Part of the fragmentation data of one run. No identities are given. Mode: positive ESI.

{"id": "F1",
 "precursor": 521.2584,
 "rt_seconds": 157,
 "mz": [177.1110, 180.1752, 213.1038, 277.1143, 277.1672, 303.1301, 383.1695, 450.3935, 503.1556, 521.2588],
 "intensity": [9, 10, 9, 9, 9, 10, 10, 10, 9, 100]}

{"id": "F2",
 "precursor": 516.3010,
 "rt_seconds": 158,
 "mz": [111.0407, 153.0878, 220.9903, 262.1364, 377.9830, 455.2399, 499.2729, 499.3420, 500.2802, 516.3005],
 "intensity": [19, 19, 18, 20, 20, 35, 96, 18, 26, 100]}

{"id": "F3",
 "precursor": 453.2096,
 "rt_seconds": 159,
 "mz": [165.0711, 181.0471, 251.1352, 360.9355, 367.1986, 387.6978, 393.9492, 408.2046, 451.2149, 453.2096],
 "intensity": [35, 37, 34, 28, 33, 34, 28, 29, 81, 100]}

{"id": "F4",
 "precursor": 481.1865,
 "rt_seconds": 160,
 "mz": [94.0387, 137.0568, 200.1528, 253.0915, 255.0677, 297.1090, 315.1225, 421.1606, 478.2354, 479.2341],
 "intensity": [25, 100, 28, 26, 25, 52, 80, 33, 55, 50]}

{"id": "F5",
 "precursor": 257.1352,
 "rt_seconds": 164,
 "mz": [81.9485, 125.0237, 174.0787, 181.1277, 195.1031, 211.0986, 217.0354, 222.0836, 223.0961, 257.1348],
 "intensity": [37, 36, 39, 27, 30, 27, 35, 31, 27, 100]}

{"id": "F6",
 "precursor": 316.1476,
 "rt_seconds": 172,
 "mz": [206.0602, 208.0992, 237.0910, 274.1360, 279.1358, 294.0661, 305.1565, 306.1623, 314.1345, 316.1474],
 "intensity": [4, 4, 4, 4, 4, 4, 17, 5, 6, 100]}

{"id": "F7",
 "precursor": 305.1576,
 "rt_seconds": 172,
 "mz": [116.0837, 177.0999, 186.0866, 195.0363, 230.1147, 241.1324, 245.1230, 261.1268, 294.1689, 305.1599],
 "intensity": [39, 39, 41, 35, 100, 36, 62, 99, 61, 81]}

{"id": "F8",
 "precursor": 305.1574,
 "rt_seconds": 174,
 "mz": [137.0210, 140.0424, 181.0503, 185.0401, 221.1384, 230.1044, 239.1650, 252.1199, 271.0984, 275.0876],
 "intensity": [60, 55, 57, 47, 47, 100, 45, 51, 48, 64]}

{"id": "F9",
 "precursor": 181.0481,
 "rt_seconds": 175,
 "mz": [85.1206, 97.9618, 105.0649, 108.0167, 110.0365, 122.0684, 125.0593, 125.1060, 179.1032, 181.0465],
 "intensity": [12, 11, 13, 15, 13, 12, 12, 12, 14, 100]}

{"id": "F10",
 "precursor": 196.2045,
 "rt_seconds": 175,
 "mz": [91.0540, 148.9622, 151.0951, 153.9584, 154.9799, 155.0645, 165.0509, 179.0819, 180.9964, 196.2034],
 "intensity": [15, 11, 17, 12, 11, 14, 13, 12, 10, 100]}

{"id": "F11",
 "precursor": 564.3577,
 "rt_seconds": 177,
 "mz": [139.0480, 177.1066, 221.1444, 343.1379, 418.8846, 491.2729, 547.3302, 548.3423, 561.1694, 564.3577],
 "intensity": [17, 21, 22, 17, 17, 16, 100, 17, 23, 81]}

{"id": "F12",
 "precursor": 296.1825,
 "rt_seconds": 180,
 "mz": [124.0773, 133.0798, 155.0973, 177.1098, 199.1220, 221.1383, 239.0898, 257.2412, 294.2488, 296.1802],
 "intensity": [28, 100, 64, 73, 45, 42, 75, 37, 31, 75]}

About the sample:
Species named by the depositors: Homo sapiens
Instrument: maXis
Project: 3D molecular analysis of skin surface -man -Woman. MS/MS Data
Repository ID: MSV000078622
